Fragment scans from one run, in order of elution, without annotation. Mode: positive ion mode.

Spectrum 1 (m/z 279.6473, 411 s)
<Mz>104.1055 124.9994 156.0375 162.0007 184.0698 198.9687 213.9189 235.1258 240.1025 252.1413</Mz>
<rel>52 53 40 100 42 34 32 26 45 28</rel>

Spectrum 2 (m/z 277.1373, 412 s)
<Mz>131.0002 147.0308 149.0107 156.0354 165.0442 167.0225 217.0381 234.9529 264.0713 277.1365</Mz>
<rel>13 10 12 43 8 12 7 7 7 100</rel>

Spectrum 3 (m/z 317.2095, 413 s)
<Mz>81.0309 97.0218 149.0577 163.1447 229.0848 243.1680 259.0934 305.0870 315.1539 317.2101</Mz>
<rel>69 25 40 36 42 28 100 35 30 58</rel>

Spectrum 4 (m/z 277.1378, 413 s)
<Mz>131.0023 147.0330 149.0084 156.0361 159.1156 173.0143 219.0178 264.0732 274.0639 277.1376</Mz>
<rel>15 4 10 37 4 5 4 8 4 100</rel>

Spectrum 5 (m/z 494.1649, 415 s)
<Mz>245.0667 246.0674 251.0680 265.0813 266.0806 274.0574 275.0667 491.1781 492.1795 494.1643</Mz>
<rel>6 4 19 84 12 13 5 16 6 100</rel>

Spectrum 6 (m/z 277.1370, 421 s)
<Mz>149.0123 156.0359 167.0227 190.0366 191.0256 213.9305 264.0729 266.0681 275.0729 277.1364</Mz>
<rel>13 20 16 8 8 8 19 8 8 100</rel>

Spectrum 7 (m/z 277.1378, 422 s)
<Mz>79.0527 131.0008 149.0123 156.0367 234.9507 257.9710 264.0728 273.0783 275.0772 277.1389</Mz>
<rel>7 7 10 8 6 6 21 7 7 100</rel>

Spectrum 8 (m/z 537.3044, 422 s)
<Mz>134.0564 257.0851 299.1216 313.1435 388.1027 479.9297 518.1608 518.6697 534.7945 537.3016</Mz>
<rel>2 5 3 10 2 2 2 2 2 100</rel>

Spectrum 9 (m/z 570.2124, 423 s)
<Mz>280.0583 308.0570 310.1063 311.1070 313.2740 338.1024 339.1024 495.1895 554.2170 570.2135</Mz>
<rel>6 6 25 6 12 48 9 4 5 100</rel>

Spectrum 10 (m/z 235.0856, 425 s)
<Mz>155.0891 166.0262 175.0332 184.0376 185.0454 194.0571 203.0631 212.0679 221.0778 235.0894</Mz>
<rel>12 12 100 82 16 19 37 42 13 51</rel>

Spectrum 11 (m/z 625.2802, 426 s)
<Mz>203.0692 215.0330 239.0685 257.0804 258.0858 313.1440 314.1481 324.1227 325.1278 622.0254</Mz>
<rel>4 9 5 65 13 100 19 13 4 6</rel>

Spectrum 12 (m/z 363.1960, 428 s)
<Mz>107.0830 143.0118 144.0174 161.0268 163.1508 164.0680 184.0423 243.1730 261.1835 363.1984</Mz>
<rel>3 100 4 4 3 3 3 64 16 59</rel>

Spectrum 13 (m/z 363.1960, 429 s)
<Mz>84.9588 90.9002 143.0125 161.0198 164.1556 179.0518 203.0379 243.1712 261.1828 363.1949</Mz>
<rel>8 8 86 7 9 7 8 100 13 62</rel>

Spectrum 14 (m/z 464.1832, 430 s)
<Mz>222.0853 240.0941 265.0831 266.0878 464.1825</Mz>
<rel>10 3 76 11 100</rel>

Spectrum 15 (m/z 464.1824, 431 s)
<Mz>222.0888 265.0830 266.0851 464.1814</Mz>
<rel>13 94 13 100</rel>

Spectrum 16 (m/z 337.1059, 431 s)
<Mz>177.0475 204.0962 208.0491 213.0503 246.1145 263.1444 282.0763 284.0558 310.1059 337.1043</Mz>
<rel>11 10 9 9 10 16 16 18 15 100</rel>

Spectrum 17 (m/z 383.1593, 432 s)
<Mz>134.0597 145.0621 152.0689 161.0957 187.0748 218.1158 232.0972 266.0672 381.1573 383.1609</Mz>
<rel>100 8 12 10 11 80 9 8 9 68</rel>

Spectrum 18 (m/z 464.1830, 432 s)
<Mz>118.0851 221.1916 222.0919 223.0949 240.0958 265.0815 266.0869 268.1051 462.2078 464.1837</Mz>
<rel>3 3 14 4 4 80 24 3 4 100</rel>

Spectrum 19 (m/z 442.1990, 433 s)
<Mz>158.0559 172.1140 189.0449 200.1046 203.0721 319.6586 320.0948 402.6529 440.2101 442.2031</Mz>
<rel>9 8 7 100 19 8 15 7 9 6</rel>

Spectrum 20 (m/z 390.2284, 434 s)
<Mz>176.0710 189.0495 229.0871 243.1008 244.1000 259.0430 345.1683 346.1737 346.2188 388.1837</Mz>
<rel>29 34 10 100 13 10 78 9 9 15</rel>

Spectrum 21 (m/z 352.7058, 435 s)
<Mz>131.0827 134.9990 195.0546 252.1360 300.0888 314.1656 314.1895 323.1887 323.6877 332.1898</Mz>
<rel>54 46 100 85 67 45 70 67 95 58</rel>

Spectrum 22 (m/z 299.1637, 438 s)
<Mz>131.0487 159.0426 187.0388 194.0462 243.1018 244.1054 262.1536 295.6920 297.1578 299.1665</Mz>
<rel>8 16 100 5 25 9 5 9 8 59</rel>

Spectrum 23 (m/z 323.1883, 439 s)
<Mz>147.1172 195.0508 205.1240 281.0713 281.1602 294.1683 302.1665 314.1820 314.6802 323.1898</Mz>
<rel>24 40 100 25 30 30 25 69 24 83</rel>

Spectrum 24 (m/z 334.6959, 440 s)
<Mz>147.1171 159.0343 177.0420 195.0538 199.1478 243.1371 294.1670 314.1835 314.6839 323.1889</Mz>
<rel>38 26 61 65 18 18 26 80 25 100</rel>

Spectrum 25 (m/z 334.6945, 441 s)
<Mz>98.9750 147.1156 159.0341 177.0414 195.0535 219.0539 263.1463 314.1799 314.6836 323.1866</Mz>
<rel>24 68 43 44 68 26 25 97 27 100</rel>

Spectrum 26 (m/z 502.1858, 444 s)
<Mz>147.1176 189.0560 215.0617 258.0763 259.0799 286.0700 287.0717 381.2775 499.2133 502.1831</Mz>
<rel>10 12 12 54 16 60 15 22 26 100</rel>

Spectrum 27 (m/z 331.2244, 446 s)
<Mz>81.0301 107.0871 111.0401 147.1136 149.0584 177.0436 243.1703 244.1717 261.1823 331.2272</Mz>
<rel>63 19 29 15 23 20 100 16 24 85</rel>

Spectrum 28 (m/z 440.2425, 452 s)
<Mz>113.0610 121.0264 150.0511 166.0524 229.0854 254.0802 256.1224 272.0903 278.1009 440.2438</Mz>
<rel>14 58 13 39 22 14 15 13 29 100</rel>

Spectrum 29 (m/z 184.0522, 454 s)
<Mz>128.0601 142.9827 152.0333 159.9708 161.0333 161.9756 170.0393 173.0461 179.0411 179.9792</Mz>
<rel>14 21 25 26 34 20 100 18 17 15</rel>

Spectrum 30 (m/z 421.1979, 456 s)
<Mz>121.0280 121.1016 161.1320 175.0402 233.0776 319.1286 320.1323 363.0706 419.1739 421.1972</Mz>
<rel>5 3 4 4 3 14 3 7 7 100</rel>

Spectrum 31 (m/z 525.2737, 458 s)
<Mz>181.0918 189.0550 196.1095 242.1167 243.1167 248.1420 438.2038 439.2117 508.2491 525.2673</Mz>
<rel>13 9 6 100 12 6 18 7 9 7</rel>

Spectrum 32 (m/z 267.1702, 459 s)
<Mz>137.0857 137.1042 165.1022 166.1053 196.1166 233.2270 235.1324 267.1713</Mz>
<rel>4 12 100 8 3 3 6 19</rel>

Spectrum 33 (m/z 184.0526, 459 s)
<Mz>142.9813 152.0392 155.0070 159.9686 161.0373 163.9606 170.0406 179.0490 182.0557 184.0525</Mz>
<rel>14 16 15 22 56 15 100 43 24 31</rel>

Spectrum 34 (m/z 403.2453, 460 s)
<Mz>161.1339 201.1670 257.0611 325.1711 343.2262 360.1118 363.0607 371.9961 380.0420 403.2472</Mz>
<rel>8 9 8 7 23 8 8 7 7 100</rel>

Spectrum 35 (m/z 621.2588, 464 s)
<Mz>252.1378 284.0586 310.1072 325.0993 338.1029 339.1107 340.1192 603.2393 604.2443 621.2602</Mz>
<rel>10 8 16 9 98 11 41 11 7 100</rel>

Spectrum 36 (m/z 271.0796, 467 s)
<Mz>168.0442 177.0486 178.0463 183.0756 225.0930 229.0887 257.7381 262.0752 262.3120 271.0809</Mz>
<rel>5 7 6 4 4 7 4 26 6 100</rel>

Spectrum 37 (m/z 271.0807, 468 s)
<Mz>168.0577 183.0812 210.0661 211.0722 227.0724 262.0744 262.2586 263.0782 264.0725 271.0819</Mz>
<rel>5 10 14 6 7 30 6 6 10 100</rel>

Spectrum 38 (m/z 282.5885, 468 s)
<Mz>159.0415 189.0544 210.0677 262.0759 271.0802 272.0866 280.0846</Mz>
<rel>3 5 4 26 100 5 35</rel>

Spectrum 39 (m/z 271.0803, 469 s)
<Mz>152.0622 168.0639 178.0432 186.0550 210.0615 225.0891 252.0521 262.0732 264.0681 271.0819</Mz>
<rel>5 5 5 8 5 6 5 51 4 100</rel>

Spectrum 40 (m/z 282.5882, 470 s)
<Mz>189.0526 210.0664 211.0741 225.0912 245.0468 257.0132 262.0752 271.0794 272.0798 280.0873</Mz>
<rel>8 5 5 5 4 4 42 100 5 51</rel>

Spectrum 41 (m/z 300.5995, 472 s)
<Mz>177.0476 225.0876 262.0740 266.0703 271.0812 280.0855 287.0854 289.0549 289.0901 298.0925</Mz>
<rel>9 8 22 6 19 34 6 10 100 8</rel>

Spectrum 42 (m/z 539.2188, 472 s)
<Mz>244.0604 245.0640 248.1420 250.1598 272.0548 273.0572 274.0703 521.2049 522.2115 539.2172</Mz>
<rel>37 6 8 20 100 21 10 20 10 55</rel>

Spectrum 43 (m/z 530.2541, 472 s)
<Mz>189.0542 203.0693 258.0769 283.1342 286.0721 287.0774 485.1979 486.2014 528.1674 530.2556</Mz>
<rel>63 25 28 31 41 27 97 21 100 16</rel>

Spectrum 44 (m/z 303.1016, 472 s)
<Mz>155.0856 201.1405 201.1642 210.0664 262.0791 271.0845 273.0757 280.0862 289.0903 290.0944</Mz>
<rel>17 12 40 12 14 30 11 36 100 19</rel>

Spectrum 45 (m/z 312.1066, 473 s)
<Mz>183.0779 226.0408 251.0661 257.0809 269.0912 279.0608 300.0849 301.1046 310.1042 310.3323</Mz>
<rel>68 66 100 98 66 74 91 70 98 64</rel>

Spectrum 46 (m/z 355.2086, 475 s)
<Mz>112.9892 131.0012 177.0462 195.0551 233.0687 244.1407 263.1511 272.1533 314.1818 323.1866</Mz>
<rel>42 53 38 42 100 37 45 67 46 41</rel>

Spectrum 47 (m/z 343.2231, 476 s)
<Mz>81.0312 207.1236 231.0546 236.1432 243.1684 245.0228 251.0797 325.1254 341.1185 343.2256</Mz>
<rel>16 8 8 8 10 8 10 8 8 100</rel>

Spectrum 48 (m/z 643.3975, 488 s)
<Mz>81.0305 125.0565 243.1721 299.1636 321.1468 322.1499 344.2216 345.2399 346.2425 349.1393</Mz>
<rel>7 9 24 6 67 14 6 100 19 17</rel>

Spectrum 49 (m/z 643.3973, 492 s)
<Mz>81.0305 125.0582 243.1705 321.1453 322.1503 345.2397 346.2408 347.2504 349.1331 363.2529</Mz>
<rel>5 12 26 62 11 100 12 3 7 3</rel>

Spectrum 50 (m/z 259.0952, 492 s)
<Mz>189.0543 201.0605 205.0440 217.0529 227.0726 229.0491 234.9391 243.0978 252.9497 259.0971</Mz>
<rel>10 5 9 5 11 29 5 5 14 100</rel>

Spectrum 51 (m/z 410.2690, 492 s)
<Mz>121.0285 161.1328 162.0566 162.1349 164.0687 180.0654 181.0694 248.1254 249.1278 410.2698</Mz>
<rel>19 54 12 6 40 100 7 30 6 83</rel>

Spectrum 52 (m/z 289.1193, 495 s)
<Mz>219.0920 229.0857 232.0967 247.0895 248.0909 251.0685 266.0730 275.0742 287.0957 289.1179</Mz>
<rel>44 25 33 43 100 15 35 29 20 100</rel>

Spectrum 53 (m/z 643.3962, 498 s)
<Mz>81.0307 125.0566 203.1833 243.1727 244.1740 321.1443 343.2269 345.2392 346.2428 349.1437</Mz>
<rel>12 19 5 37 6 9 5 100 23 7</rel>

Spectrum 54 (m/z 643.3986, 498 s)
<Mz>81.0290 125.0561 243.1712 244.1736 321.1453 324.1206 328.1646 345.2386 346.2458 349.1379</Mz>
<rel>4 4 30 7 14 4 3 100 18 12</rel>

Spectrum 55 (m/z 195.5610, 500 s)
<Mz>152.0290 161.0099 161.0367 170.0409 174.9732 179.0483 182.0196 182.0502 184.0544 193.0583</Mz>
<rel>32 8 61 100 11 42 8 15 10 21</rel>

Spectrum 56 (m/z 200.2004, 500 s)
<Mz>83.0873 132.0437 136.9879 141.0223 146.1934 159.0033 194.0463 194.9908 195.0528 200.2019</Mz>
<rel>7 8 7 9 6 6 8 10 9 100</rel>

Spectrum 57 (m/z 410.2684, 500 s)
<Mz>86.0229 121.0277 164.0712 180.0654 181.0687 248.1257 342.2090 410.2690</Mz>
<rel>3 13 10 51 5 5 4 100</rel>

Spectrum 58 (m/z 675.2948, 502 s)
<Mz>274.0704 292.3600 345.2383 346.2424 349.0983 349.1426 350.1413 351.1463 367.1484 618.1380</Mz>
<rel>4 3 32 14 6 100 14 3 22 3</rel>

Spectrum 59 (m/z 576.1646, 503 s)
<Mz>251.0733 345.2402 346.2430 349.1389 490.1210 515.0988 546.1208 548.1725 549.1716 576.1658</Mz>
<rel>11 37 11 10 8 8 8 27 9 100</rel>

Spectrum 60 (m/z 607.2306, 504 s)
<Mz>364.1584 365.0340 365.1341 366.1380 503.1426 505.1642 506.1685 509.9569 605.4272 607.2310</Mz>
<rel>4 4 58 9 4 6 4 4 10 100</rel>

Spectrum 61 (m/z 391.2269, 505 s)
<Mz>163.1488 175.0382 199.0370 215.0712 229.0854 241.0837 242.0866 255.1016 267.1031 335.1773</Mz>
<rel>45 99 23 24 29 100 20 47 26 20</rel>

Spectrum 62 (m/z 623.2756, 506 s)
<Mz>310.0718 310.1091 311.1106 325.0931 338.1026 339.1065 340.1164 341.1224 621.2572 623.2740</Mz>
<rel>13 14 12 13 60 17 41 14 50 100</rel>

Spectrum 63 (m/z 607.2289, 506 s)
<Mz>218.0965 324.1216 365.1363 366.1357 367.1309 379.2685 505.1656 604.8329 605.4337 607.2316</Mz>
<rel>5 4 60 13 5 3 4 4 4 100</rel>

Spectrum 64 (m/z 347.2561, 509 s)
<Mz>81.0312 109.1026 243.1712 244.1744 264.1479 269.9845 327.0767 345.2004 345.2413 347.2549</Mz>
<rel>13 7 30 8 9 8 7 9 47 100</rel>

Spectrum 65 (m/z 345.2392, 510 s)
<Mz>81.0284 125.0549 137.0349 140.0964 243.1752 276.0457 291.1965 310.8346 327.2245 345.2396</Mz>
<rel>19 23 10 10 12 13 12 11 13 100</rel>

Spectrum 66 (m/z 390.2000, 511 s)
<Mz>82.0356 156.9935 175.0437 177.1272 177.1695 236.1181 264.1023 349.1363 380.7433 390.2044</Mz>
<rel>7 7 10 8 8 8 12 21 8 100</rel>

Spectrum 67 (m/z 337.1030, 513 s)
<Mz>81.0552 163.1477 225.1786 269.1136 286.1808 300.8848 315.0974 318.2247 324.1084 337.1024</Mz>
<rel>17 18 21 14 14 14 18 27 33 100</rel>

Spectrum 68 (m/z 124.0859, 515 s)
<Mz>84.9583 102.9691 113.9597 120.9785 124.0845</Mz>
<rel>6 11 7 7 100</rel>

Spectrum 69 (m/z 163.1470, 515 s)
<Mz>81.0692 97.9663 107.0863 121.0737 121.1013 128.0540 143.0341 144.9911 161.0406 163.1479</Mz>
<rel>7 5 25 6 6 7 10 8 10 100</rel>

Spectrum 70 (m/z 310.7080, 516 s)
<Mz>165.0410 189.0535 191.0611 257.0630 257.2221 259.1623 285.1891 287.6929 296.6992 297.2027</Mz>
<rel>13 13 16 13 13 13 14 42 100 58</rel>

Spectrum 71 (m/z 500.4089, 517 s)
<Mz>175.1431 243.0983 252.1448 257.2285 259.1017 325.2928 423.3665 441.3820 486.2009 500.4104</Mz>
<rel>4 3 3 3 5 4 3 5 3 100</rel>

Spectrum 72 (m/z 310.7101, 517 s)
<Mz>155.0383 173.0451 213.1225 229.2093 250.1467 287.6847 296.7006 297.1997 297.7087 299.2003</Mz>
<rel>22 16 16 16 14 28 100 21 14 34</rel>

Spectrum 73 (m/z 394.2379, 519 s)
<Mz>107.0865 121.0267 161.0939 161.1313 166.0482 187.0756 188.0779 232.0985 233.0982 394.2359</Mz>
<rel>8 26 9 8 8 40 8 71 9 100</rel>

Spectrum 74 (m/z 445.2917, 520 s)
<Mz>125.0554 161.1347 201.1596 241.1567 279.1163 285.1837 343.1901 343.2252 345.2271 445.2935</Mz>
<rel>8 11 5 21 12 43 11 54 5 100</rel>

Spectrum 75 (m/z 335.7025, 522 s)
<Mz>177.0317 253.0967 276.1622 277.2054 280.0967 293.1522 306.1801 315.1671 315.2007 325.1303</Mz>
<rel>64 60 53 52 55 52 64 100 74 55</rel>

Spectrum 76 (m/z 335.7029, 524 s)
<Mz>177.0419 195.0540 214.1081 233.1246 237.1275 255.1740 306.1966 307.1947 314.1684 315.6685</Mz>
<rel>75 100 57 51 75 55 58 69 54 51</rel>

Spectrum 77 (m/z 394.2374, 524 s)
<Mz>107.0853 121.0270 161.0955 187.0723 216.1072 232.0955 233.1006 315.1928 392.1733 394.2360</Mz>
<rel>6 14 10 21 6 65 9 5 5 100</rel>

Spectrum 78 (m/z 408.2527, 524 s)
<Mz>86.0219 121.0276 152.0694 173.0944 180.0644 187.0746 230.1141 246.1121 247.1168 408.2528</Mz>
<rel>3 4 4 4 4 13 6 46 6 100</rel>

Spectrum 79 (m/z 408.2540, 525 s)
<Mz>86.0221 121.0273 147.0684 152.0692 180.0644 187.0744 230.1146 246.1129 247.1129 408.2544</Mz>
<rel>2 5 3 4 4 9 4 34 6 100</rel>

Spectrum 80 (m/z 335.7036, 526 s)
<Mz>97.1026 198.0136 231.0977 233.0810 265.1334 295.1309 306.1777 307.1683 315.1692 324.1773</Mz>
<rel>75 45 51 69 46 57 100 55 63 88</rel>

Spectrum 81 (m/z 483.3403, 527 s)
<Mz>121.0991 133.1015 135.1182 161.0947 175.1128 337.2050 363.2655 381.2788 382.2871 432.2880</Mz>
<rel>26 25 29 41 24 44 81 100 41 25</rel>

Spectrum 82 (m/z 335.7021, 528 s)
<Mz>133.0954 185.1325 218.0951 232.0804 288.1452 298.0955 305.1881 306.1946 312.1147 314.1627</Mz>
<rel>67 100 69 63 90 71 79 75 73 67</rel>

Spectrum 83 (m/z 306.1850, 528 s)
<Mz>139.0278 142.9865 147.1154 159.1202 195.0536 233.0663 261.1004 295.6872 304.3007 306.1859</Mz>
<rel>17 16 49 20 63 17 30 18 28 100</rel>

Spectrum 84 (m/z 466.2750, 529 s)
<Mz>194.0960 220.1117 234.1265 235.1342 250.1589 251.1628 316.2027 339.2867 340.2932 466.2740</Mz>
<rel>7 13 13 21 100 16 8 66 16 81</rel>

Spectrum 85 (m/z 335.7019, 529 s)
<Mz>119.0908 134.0146 163.1451 165.0691 195.0639 266.9513 278.1375 294.1696 315.1787 315.6742</Mz>
<rel>100 58 75 82 65 58 82 71 58 69</rel>

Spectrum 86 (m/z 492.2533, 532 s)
<Mz>220.1121 234.1280 235.1339 250.1581 251.1609 252.1690</Mz>
<rel>13 18 16 100 17 3</rel>

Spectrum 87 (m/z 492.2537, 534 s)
<Mz>220.1125 234.1270 235.1345 236.1395 250.1589 251.1615 252.1727</Mz>
<rel>10 14 13 4 100 20 9</rel>

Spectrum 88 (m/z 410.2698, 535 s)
<Mz>121.0270 136.0774 173.1355 180.0685 251.1749 305.0354 336.1839 337.2112 393.1575 410.2683</Mz>
<rel>79 9 7 18 12 7 8 7 7 100</rel>

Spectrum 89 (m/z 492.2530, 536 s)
<Mz>194.0966 195.1003 196.1090 220.1109 234.1270 235.1359 250.1588 251.1622 252.1724 265.0784</Mz>
<rel>4 4 9 11 18 16 100 18 15 4</rel>

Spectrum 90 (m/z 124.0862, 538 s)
<Mz>84.0524 124.0857</Mz>
<rel>7 100</rel>

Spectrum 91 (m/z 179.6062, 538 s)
<Mz>93.0667 108.0557 137.9589 140.0854 146.0571 155.0340 162.0990 168.0996 177.1028 177.1837</Mz>
<rel>21 11 11 15 10 11 11 85 100 10</rel>

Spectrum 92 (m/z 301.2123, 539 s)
<Mz>80.0495 130.9750 175.0361 241.0704 247.2510 259.0942 270.1259 281.0564 290.1404 301.2106</Mz>
<rel>6 5 24 6 6 5 5 5 5 100</rel>

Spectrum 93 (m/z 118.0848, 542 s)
<Mz>117.0758 117.9581 118.0839 118.4434</Mz>
<rel>5 15 100 6</rel>

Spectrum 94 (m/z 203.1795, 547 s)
<Mz>119.0839 129.0661 147.1132 150.0297 169.1518 187.0649 189.0559 200.0752 200.0965 203.1803</Mz>
<rel>28 16 24 18 19 15 16 15 14 100</rel>

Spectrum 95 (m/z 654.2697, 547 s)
<Mz>183.0769 280.0551 310.1071 311.1101 338.1042 339.1052 552.1950 570.2148 571.2153 654.2685</Mz>
<rel>2 3 25 3 18 6 2 7 3 100</rel>

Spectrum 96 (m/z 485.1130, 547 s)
<Mz>224.0650 225.0568 227.0354 252.1824 272.0662 301.0589 329.1109 339.2853 381.3382 485.1110</Mz>
<rel>4 5 4 3 3 6 4 7 3 100</rel>

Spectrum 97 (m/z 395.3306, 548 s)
<Mz>83.0820 121.0250 125.1304 157.0997 199.1532 253.1944 271.2010 377.3216 393.2205 395.3291</Mz>
<rel>23 28 30 14 16 14 15 26 21 100</rel>

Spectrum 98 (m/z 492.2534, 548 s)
<Mz>181.0869 196.1109 220.1116 234.1279 235.1343 250.1579 251.1616 252.1719</Mz>
<rel>3 3 10 11 13 100 18 5</rel>

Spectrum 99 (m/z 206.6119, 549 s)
<Mz>84.9592 95.0837 110.9777 163.0398 175.1434 183.0997 186.2195 195.1036 202.0947 204.1086</Mz>
<rel>10 23 9 9 10 10 8 56 9 100</rel>

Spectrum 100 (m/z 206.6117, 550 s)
<Mz>81.0686 128.9849 150.0961 161.1295 162.0087 168.0958 183.1054 186.1003 195.1014 204.1073</Mz>
<rel>10 8 7 6 5 5 10 19 34 100</rel>

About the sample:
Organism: Citrus sinensis
Instrument: maXis 4G
Study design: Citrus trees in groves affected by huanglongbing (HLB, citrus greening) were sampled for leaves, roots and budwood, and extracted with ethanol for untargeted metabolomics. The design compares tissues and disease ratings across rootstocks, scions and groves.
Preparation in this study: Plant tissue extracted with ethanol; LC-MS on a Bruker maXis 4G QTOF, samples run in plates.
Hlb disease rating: 2.5
Genotype: rootstock: 897 (Cleo x Flying Dragon Trifoliate)
Material: Roots
Strain: Ruby Red
Health: Survivor
Study: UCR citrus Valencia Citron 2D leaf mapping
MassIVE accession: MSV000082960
